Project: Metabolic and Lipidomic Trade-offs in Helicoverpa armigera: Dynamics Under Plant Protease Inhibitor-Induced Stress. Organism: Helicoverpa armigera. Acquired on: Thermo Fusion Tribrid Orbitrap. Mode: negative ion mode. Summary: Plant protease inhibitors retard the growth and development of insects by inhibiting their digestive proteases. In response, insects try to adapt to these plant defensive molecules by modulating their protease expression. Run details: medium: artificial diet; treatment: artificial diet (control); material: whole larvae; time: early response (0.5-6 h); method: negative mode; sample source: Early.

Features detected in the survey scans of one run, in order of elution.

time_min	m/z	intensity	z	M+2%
0.88	485.2392	1.6e4	-	-
0.88	733.5120	1.5e4	-	-
0.88	405.2495	1.5e4	-	-
0.88	297.1710	1.4e4	-	-
0.88	655.4431	1.2e4	-	-
0.88	542.3702	1.1e4	-	-
0.88	525.2587	1.1e4	-	-
0.88	417.2499	1.1e4	-	-
0.88	403.1660	1.1e4	-	-
0.88	385.2235	1.0e4	-	-
0.88	349.1869	9.9e3	-	-
0.88	348.8960	9.8e3	-	-
0.88	393.1899	9.6e3	-	-
0.88	534.2481	9.4e3	-	-
0.88	413.2167	8.9e3	-	-
0.91	473.2759	5.9e4	1	-
0.91	519.2813	5.5e4	1	-
0.91	315.2179	5.5e4	1	-
0.91	484.3032	5.2e4	1	-
0.91	481.1824	5.0e4	1	-
0.91	985.5022	4.3e4	1	-
0.91	365.2100	4.3e4	1	31
0.91	657.4594	3.5e4	1	-
0.91	681.4568	3.4e4	1	-
0.91	661.4920	3.3e4	-	-
0.91	299.1978	3.0e4	-	-
0.91	507.2477	2.7e4	-	-
0.91	411.2390	2.1e4	-	-
0.91	443.2289	2.1e4	-	-
0.91	487.2538	1.7e4	-	-
0.91	414.2496	1.6e4	-	-
0.91	509.2847	1.5e4	-	-
0.91	939.4962	1.3e4	-	-
0.91	563.2537	1.3e4	-	-
0.91	369.2286	1.1e4	-	-
0.91	281.0870	1.0e4	-	-
0.91	367.2244	9.4e3	-	-
0.91	229.1445	9.0e3	-	-
0.94	362.1722	4.9e4	-	-
0.94	506.2851	3.9e4	1	-
0.94	399.2368	3.7e4	-	-
0.94	293.0493	3.6e4	-	-
0.94	395.2203	3.5e4	-	-
0.94	355.2125	3.3e4	1	-
0.94	441.2610	3.0e4	1	35
0.94	611.2844	2.4e4	1	-
0.94	276.9367	2.3e4	-	-
0.94	247.0439	1.9e4	-	-
0.94	387.1921	1.9e4	-	-
0.94	311.1867	1.9e4	-	-
0.94	473.2395	1.8e4	-	-
0.94	489.2166	1.5e4	-	-
0.94	427.2337	1.4e4	-	-
0.94	449.2553	1.4e4	-	-
0.94	305.1757	1.4e4	-	-
0.94	389.1736	1.2e4	-	-
0.94	574.2725	1.2e4	-	-
0.94	630.3613	1.2e4	-	-
0.94	617.1574	1.2e4	-	-
0.94	411.2864	1.2e4	-	-
0.94	363.1947	1.1e4	-	-
0.94	392.2292	1.0e4	-	-
0.94	633.1311	1.0e4	-	-
0.94	462.2713	9.6e3	-	-
0.97	375.1941	6.9e4	1	-
0.97	400.2703	5.9e4	1	-
0.97	465.2082	5.1e4	1	-
0.97	449.2310	4.2e4	1	-
0.97	278.0823	4.1e4	-	-
0.97	331.1130	3.8e4	-	-
0.97	353.1968	3.7e4	-	-
0.97	291.1967	3.2e4	-	-
0.97	407.2203	2.9e4	1	-
0.97	447.1662	2.5e4	-	-
0.97	533.1958	2.0e4	-	-
0.97	429.1588	1.9e4	-	-
0.97	571.2226	1.7e4	-	-
0.97	428.1509	1.6e4	-	-
0.97	715.5011	1.3e4	-	-
0.97	371.2441	1.2e4	-	-
0.97	341.2334	1.2e4	-	-
0.97	477.0743	1.1e4	-	-
1.00	329.2471	3.3e4	-	-
1.00	395.2549	3.1e4	1	-
1.00	540.3291	1.8e4	-	-
1.00	600.3522	1.7e4	-	-
1.00	513.1718	1.6e4	-	-
1.00	514.2480	1.5e4	-	-
1.00	325.1635	1.5e4	-	-
1.00	373.2230	1.4e4	-	-
1.00	373.1787	1.3e4	-	-
1.00	511.2678	1.3e4	-	-
1.00	390.2416	1.2e4	-	-
1.00	353.2331	1.1e4	-	-
1.00	497.3032	1.1e4	-	-
1.00	479.2651	8.9e3	-	-
1.00	295.1914	8.7e3	-	-
1.03	253.1445	5.5e4	-	-
1.03	313.2020	3.7e4	1	-
1.03	545.2426	2.9e4	1	-
1.03	447.2155	2.8e4	-	-
1.03	357.2647	2.2e4	-	-
1.03	281.1758	1.9e4	-	-
1.03	646.2977	1.5e4	-	-
1.03	369.2395	1.5e4	-	-
1.03	560.2612	1.4e4	-	-
1.03	516.2633	1.4e4	-	-
1.03	497.0805	1.3e4	-	-
1.03	489.2035	9.7e3	-	-
1.03	470.2756	8.8e3	-	-
1.03	441.9857	8.5e3	-	-
1.03	279.1602	8.5e3	-	-
1.06	421.2364	8.0e4	1	35
1.06	343.2489	7.6e4	1	-
1.06	375.0523	7.6e4	-	-
1.06	471.0619	5.3e4	1	71
1.06	402.2859	4.9e4	1	-
1.06	374.2449	4.3e4	-	-
1.06	648.3137	2.4e4	1	-
1.06	448.2552	2.1e4	-	-
1.06	532.2333	1.8e4	-	-
1.06	222.0496	1.7e4	-	-
1.06	271.1915	1.6e4	-	-
1.06	392.2576	1.5e4	-	-
1.06	465.2496	1.3e4	-	-
1.06	355.2490	1.3e4	-	-
1.06	581.3694	1.2e4	-	-
1.06	325.2132	1.2e4	-	-
1.06	463.1928	1.1e4	-	-
1.06	437.2403	1.1e4	-	-
1.06	273.2072	1.0e4	-	-
1.06	471.2597	1.0e4	-	-
1.06	373.9983	9.6e3	-	-
1.09	399.2023	8.2e4	1	-
1.09	550.3136	7.2e4	1	-
1.09	329.0474	7.1e4	-	-
1.09	531.2813	2.8e4	-	-
1.09	297.2071	2.1e4	-	-
1.09	513.2711	1.9e4	-	-
1.09	503.2418	1.9e4	-	-
1.09	493.2895	1.7e4	-	-
1.09	501.2705	1.4e4	-	-
1.09	290.0372	1.4e4	-	-
1.09	346.1771	1.2e4	-	-
1.09	312.0189	1.0e4	-	-
1.09	416.8834	9.8e3	-	-
1.09	591.2582	8.8e3	-	-
1.09	542.3446	8.7e3	-	-
1.09	395.9802	8.6e3	-	-
1.09	296.9840	8.4e3	-	-
1.12	555.2268	7.0e4	1	-
1.12	457.2807	6.5e4	1	-
1.12	480.2603	5.2e4	1	-
1.12	523.1564	5.1e4	1	-
1.12	509.2368	3.3e4	1	-
1.12	463.2315	2.9e4	-	-
1.12	477.3070	2.9e4	-	-
1.12	446.2396	2.9e4	-	-
1.12	387.2752	2.3e4	1	-
1.12	387.2389	2.3e4	-	-
1.12	332.9216	2.0e4	-	-
1.12	400.9093	2.0e4	-	-
1.12	659.2609	1.8e4	1	-
1.12	511.1564	1.8e4	-	-
1.12	373.1927	1.7e4	-	-
1.12	417.1824	1.4e4	-	-
1.12	372.1847	1.4e4	-	-
1.12	484.8709	1.3e4	-	-
1.12	689.4277	1.1e4	-	-
1.15	419.2207	7.8e4	1	33
1.15	423.2523	7.5e4	1	28
1.15	543.2268	4.2e4	1	-
1.15	707.4745	2.8e4	1	-
1.15	547.2584	2.6e4	1	-
1.15	404.2078	2.5e4	1	-
1.15	385.2596	1.8e4	-	-
1.15	450.2707	1.8e4	-	-
1.15	503.2863	1.7e4	-	-
1.15	523.3112	1.5e4	-	-
1.15	301.1574	1.2e4	-	-
1.15	355.1762	1.2e4	-	-
1.15	499.3279	1.1e4	-	-
1.15	283.1372	1.1e4	-	-
1.15	339.2174	1.1e4	-	-
1.15	236.1054	1.1e4	-	-
1.15	361.1632	1.0e4	-	-
1.15	604.8719	9.6e3	-	-
1.15	488.2746	8.7e3	-	-
1.15	761.5062	8.6e3	-	-
1.15	278.1760	8.6e3	-	-
1.18	351.2177	4.0e4	1	-
1.18	567.2579	3.7e4	1	-
1.18	299.2228	3.5e4	-	-
1.18	358.0244	1.7e4	-	-
1.18	268.7790	1.7e4	-	-
1.18	267.1140	1.6e4	-	-
1.18	301.0984	1.4e4	-	-
1.18	613.2997	1.4e4	-	-
1.18	383.2439	1.2e4	-	-
1.18	426.0118	1.2e4	-	-
1.18	499.2546	1.1e4	-	-
1.18	389.2100	1.1e4	-	-
1.18	667.1347	9.3e3	-	-
1.18	493.9995	8.7e3	-	-
1.21	515.1855	3.6e4	-	-
1.21	395.1845	3.3e4	-	-
1.21	311.2330	3.1e4	-	-
1.21	463.1718	2.7e4	1	-
1.21	531.1592	1.7e4	-	-
1.21	408.9578	1.7e4	-	-
1.21	599.1467	1.6e4	-	-
1.21	369.1815	1.5e4	-	-
1.21	453.2494	1.0e4	-	-
1.21	437.1688	1.0e4	-	-
1.24	448.1743	5.7e4	1	-
1.24	263.1653	5.6e4	1	-
1.24	582.3420	5.5e4	-	-
1.24	513.0910	5.3e4	-	-
1.24	545.1616	5.1e4	1	-
1.24	456.1458	4.6e4	1	-
1.24	347.1994	4.2e4	1	46
1.24	494.2888	4.2e4	-	-
1.24	410.1404	4.0e4	-	-
1.24	475.2104	3.6e4	-	-
1.24	521.2159	3.0e4	-	-
1.24	470.1950	2.7e4	-	-
1.24	357.2282	2.6e4	-	-
1.24	394.1453	2.5e4	-	-
1.24	492.2370	2.5e4	-	-
1.24	387.2864	2.0e4	-	-
1.24	507.2478	2.0e4	-	-
1.24	583.1728	1.9e4	-	-
1.24	697.4094	1.8e4	-	-
1.24	395.2166	1.7e4	-	-
1.24	540.2479	1.6e4	-	-
1.24	499.1713	1.4e4	-	-
1.24	645.4352	1.4e4	1	-
1.24	643.2231	1.3e4	-	-
1.24	598.3369	1.2e4	-	-
1.24	651.1602	1.1e4	-	-
1.24	254.1763	9.8e3	-	-
1.24	323.2227	8.4e3	-	-
1.27	559.2615	5.5e4	-	-
1.27	411.1484	5.2e4	-	-
1.27	623.4533	4.9e4	1	-
1.27	729.2490	4.2e4	1	-
1.27	627.2489	2.8e4	1	-
1.27	797.2370	2.0e4	-	-
1.27	685.2611	1.8e4	-	-
1.27	575.2353	1.8e4	-	-
1.27	677.2356	1.6e4	-	-
1.27	469.3173	1.6e4	-	-
1.27	745.2231	1.3e4	-	-
1.27	417.1686	1.3e4	-	-
1.27	481.2454	1.3e4	-	-
1.27	379.2249	1.2e4	-	-
1.27	437.2546	1.2e4	-	-
1.27	440.1506	1.2e4	-	-
1.27	389.2546	1.1e4	-	-
1.27	695.2367	1.1e4	-	-
1.27	568.2099	1.1e4	-	-
1.27	553.2447	1.0e4	-	-
1.27	927.4864	8.7e3	-	-
1.30	311.2344	3.4e4	-	-
1.30	333.1352	2.1e4	-	-
1.30	459.2633	2.0e4	-	-
1.30	270.7790	1.6e4	-	-
1.30	535.3132	1.5e4	-	-
1.30	311.2380	1.4e4	-	-
1.30	427.2701	1.1e4	-	-
1.30	651.2322	1.0e4	-	-
1.30	678.2898	9.6e3	-	-
1.30	757.4986	9.6e3	-	-
1.32	474.2628	7.1e4	1	-
1.32	540.2347	6.4e4	1	-
1.32	510.2839	2.9e4	1	-
1.32	699.4254	1.7e4	-	-
1.32	505.3022	1.5e4	-	-
1.32	586.2403	1.5e4	-	-
1.32	564.2345	1.5e4	-	-
1.32	555.3541	1.4e4	-	-
1.32	523.3200	1.2e4	-	-
1.32	518.2299	1.1e4	-	-
1.32	509.1686	1.1e4	-	-
1.32	523.2116	1.0e4	-	-
1.32	312.2169	1.0e4	-	-
1.32	363.2541	9.4e3	-	-
1.32	516.1889	8.8e3	-	-
1.32	744.1974	8.5e3	-	-
1.35	661.2765	6.3e4	1	-
1.35	384.2755	4.8e4	1	-
1.35	647.4512	4.4e4	1	-
1.35	312.0681	4.3e4	-	-
1.35	608.2222	3.1e4	1	-
1.35	453.3223	2.9e4	-	-
1.35	422.2315	2.4e4	-	-
1.35	702.4710	2.4e4	1	-
1.35	579.3940	1.9e4	-	-
1.35	715.4388	1.7e4	1	-
1.35	676.2095	1.6e4	-	-
1.35	314.2299	1.5e4	-	-
1.35	468.2369	1.5e4	-	-
1.35	498.2532	1.5e4	-	-
1.35	607.4225	1.4e4	-	-
1.35	436.2818	1.3e4	-	-
1.35	854.4810	1.3e4	1	-
1.35	424.2472	1.3e4	-	-
1.35	737.5339	1.1e4	-	-
1.35	577.1561	1.0e4	-	-
1.35	929.5019	9.8e3	-	-
1.35	783.4264	9.2e3	-	-
1.35	556.2090	8.8e3	-	-
1.38	649.4670	8.0e4	1	-
1.38	397.1997	5.3e4	1	-
1.38	704.4864	5.1e4	1	-
1.38	412.1561	4.9e4	-	-
1.38	425.2665	4.1e4	1	-
1.38	365.1404	4.0e4	1	-
1.38	396.1609	3.7e4	-	-
1.38	376.2342	3.1e4	-	-
1.38	398.2549	2.9e4	1	-
1.38	611.3993	2.5e4	1	-
1.38	398.2160	2.4e4	-	-
1.38	426.2167	1.9e4	1	-
1.38	391.2257	1.9e4	-	-
1.38	473.2215	1.8e4	-	-
1.38	441.1810	1.7e4	-	-
1.38	506.2515	1.3e4	-	-
1.38	549.2744	1.3e4	-	-
1.38	621.4377	1.3e4	-	-
1.38	641.4643	1.2e4	-	-
1.38	433.1279	1.2e4	-	-
1.38	452.2864	1.1e4	-	-
1.38	309.1536	1.0e4	-	-
1.38	409.2710	9.8e3	-	-
1.38	479.3017	9.6e3	-	-
1.38	481.1510	9.5e3	-	-
1.38	411.2152	9.4e3	-	-
1.38	450.2976	8.4e3	-	-
1.41	435.2964	6.8e4	1	-
1.41	413.1640	5.7e4	1	-
1.41	371.1971	4.8e4	1	24
1.41	533.1749	3.1e4	1	-
1.41	313.2243	3.0e4	-	-
1.41	472.2470	2.6e4	1	-
1.41	443.1965	2.5e4	-	-
1.41	382.2599	2.5e4	-	-
1.41	717.4545	2.5e4	1	-
1.41	653.1763	2.1e4	1	-
1.41	439.1846	2.1e4	-	-
1.41	560.2995	1.8e4	1	-
1.41	371.2804	1.6e4	-	-
1.41	532.2687	1.6e4	-	-
1.41	419.2299	1.5e4	-	-
1.41	495.2035	1.5e4	-	-
1.41	313.2580	1.5e4	-	-
1.41	359.2439	1.4e4	-	-
1.41	345.2103	1.4e4	-	-
1.41	453.2358	1.4e4	-	-
1.41	433.1974	1.2e4	-	-
1.41	785.4420	1.2e4	-	-
1.41	633.3805	1.1e4	-	-
1.41	409.1323	1.0e4	-	-
1.41	501.1848	9.6e3	-	-
1.41	558.2772	9.5e3	-	-
1.41	345.1838	8.8e3	-	-
1.41	555.2584	8.7e3	-	-
1.41	442.1666	8.5e3	-	-
1.44	313.2502	5.9e4	1	-
1.44	267.1966	5.6e4	1	-
1.44	585.1886	4.0e4	1	-
1.44	465.1872	2.8e4	1	-
1.44	272.0358	2.8e4	-	-
1.44	458.1615	2.6e4	1	-
1.44	511.1840	2.5e4	-	-
1.44	601.1625	1.9e4	-	-
1.44	377.1946	1.9e4	-	-
1.44	454.1301	1.5e4	-	-
1.44	490.2901	1.5e4	-	-
1.44	647.1593	1.3e4	-	-
1.44	507.1721	1.1e4	-	-
1.44	575.1596	1.1e4	-	-
1.44	683.5105	9.4e3	-	-
1.44	573.2452	9.3e3	-	-
1.47	313.2521	3.1e4	-	-
1.47	451.2703	2.1e4	-	-
1.47	301.2383	2.0e4	-	-
1.47	579.1716	1.6e4	-	-
1.47	502.2577	1.5e4	-	-
1.47	421.2369	1.4e4	-	-
1.47	326.9036	1.2e4	-	-
1.47	530.2514	1.1e4	-	-
1.47	497.1768	1.1e4	-	-
1.47	737.1378	9.8e3	-	-
1.47	715.1465	9.3e3	-	-
1.50	378.9184	4.1e4	-	-
1.50	516.2733	2.9e4	-	-
1.50	386.2912	2.4e4	-	-
1.50	394.8910	2.2e4	-	-
1.50	432.2602	2.1e4	1	-
